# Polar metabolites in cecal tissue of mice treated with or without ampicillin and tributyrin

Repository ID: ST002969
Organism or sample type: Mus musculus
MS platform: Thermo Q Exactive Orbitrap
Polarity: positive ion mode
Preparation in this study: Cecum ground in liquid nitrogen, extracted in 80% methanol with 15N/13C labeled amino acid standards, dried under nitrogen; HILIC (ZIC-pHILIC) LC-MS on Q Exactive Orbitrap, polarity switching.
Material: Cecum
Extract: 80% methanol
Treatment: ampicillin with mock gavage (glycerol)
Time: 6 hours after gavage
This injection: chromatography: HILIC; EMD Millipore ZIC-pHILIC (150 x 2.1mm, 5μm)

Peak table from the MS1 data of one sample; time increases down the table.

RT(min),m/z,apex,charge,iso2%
18.87,80.954,2.7e5,-,-
18.87,122.945,1.2e5,-,-
18.87,230.904,7.1e4,-,-
18.87,190.912,5.6e4,-,-
18.91,106.950,2.1e5,-,-
18.91,228.889,1.0e5,-,-
18.91,328.866,4.8e4,-,-
18.91,244.884,4.7e4,-,-
18.91,202.892,4.7e4,-,-
18.94,266.866,1.2e5,-,-
18.94,268.881,7.0e4,-,-
18.94,296.876,4.8e4,-,-
18.97,184.920,5.8e5,-,-
18.97,212.915,2.0e5,-,-
18.97,214.930,1.8e5,-,-
18.97,252.907,1.5e5,-,-
18.97,312.892,9.2e4,-,-
18.97,280.902,8.8e4,-,-
18.97,228.910,7.2e4,-,-
18.97,242.925,6.1e4,-,-
18.97,58.065,6.0e4,-,-
18.97,186.918,5.2e4,-,-
18.97,290.884,5.1e4,-,-
18.97,268.902,4.6e4,-,-
19.00,100.075,5.1e5,-,-
19.00,250.892,2.1e5,-,-
19.00,158.165,2.0e5,-,-
19.00,105.042,1.8e5,-,-
19.00,334.874,6.2e4,-,-
19.00,318.879,5.0e4,-,-
19.04,135.101,3.5e5,-,-
19.04,228.007,8.3e4,-,-
19.04,318.038,4.5e4,-,-
19.07,236.998,4.9e4,-,-
19.10,196.941,6.2e5,-,-
19.10,158.964,5.0e5,-,-
19.10,236.933,4.2e5,-,-
19.10,106.971,4.0e5,-,-
19.10,296.918,2.8e5,-,-
19.10,318.900,1.8e5,-,-
19.10,132.003,1.8e5,-,-
19.10,212.936,1.6e5,-,-
19.10,252.928,1.3e5,-,-
19.10,72.979,1.2e5,-,-
19.10,280.923,6.2e4,-,-
19.13,264.928,2.8e5,-,-
19.13,226.951,2.7e5,-,-
19.13,130.969,1.6e5,-,-
19.13,304.921,8.1e4,-,-
19.13,212.033,5.7e4,-,-
19.13,156.063,5.2e4,-,-
19.16,302.905,1.5e5,-,-
19.16,274.910,1.5e5,-,-
19.16,302.064,7.9e4,-,-
19.20,105.042,2.3e5,-,-
19.20,191.102,1.4e5,-,-
19.20,191.077,1.4e5,-,-
19.20,332.916,8.0e4,-,-
19.20,316.188,7.3e4,-,-
19.20,380.900,7.0e4,-,-
19.20,104.008,5.8e4,-,-
19.20,154.124,4.6e4,-,-
19.23,84.081,4.5e5,-,-
19.23,169.094,1.9e5,-,-
19.23,137.103,1.7e5,-,-
19.23,129.102,8.5e4,-,-
19.23,101.107,8.2e4,-,-
19.23,261.121,8.0e4,-,-
19.23,216.066,5.1e4,-,-
19.26,148.110,4.8e4,-,-
19.27,676.811,5.4e4,1,-
19.30,654.829,6.6e4,-,-
19.32,189.135,1.5e5,-,-
19.33,570.847,7.0e4,1,-
19.33,486.865,6.5e4,-,-
19.33,508.847,5.8e4,-,-
19.33,592.829,5.6e4,-,-
19.33,716.830,4.9e4,1,-
19.33,632.847,4.7e4,-,-
19.36,139.098,2.5e5,-,-
19.36,70.065,1.2e5,-,-
19.36,446.846,8.3e4,-,-
19.36,448.862,4.5e4,-,-
19.39,100.075,5.3e5,-,-
19.45,144.982,3.5e5,-,-
19.52,72.980,1.6e5,-,-
19.52,58.065,6.4e4,-,-
19.55,70.065,1.7e5,-,-
19.55,130.097,8.2e4,-,-
19.55,158.092,7.3e4,-,-
19.58,100.076,5.0e5,-,-
19.58,176.116,4.4e5,-,-
19.58,219.109,1.8e5,-,-
19.58,197.101,1.7e5,-,-
19.58,184.130,1.4e5,-,-
19.58,219.083,1.1e5,-,-
19.58,218.186,7.1e4,-,-
19.58,396.215,6.7e4,-,-
19.58,229.117,6.4e4,-,-
19.58,126.055,6.1e4,-,-
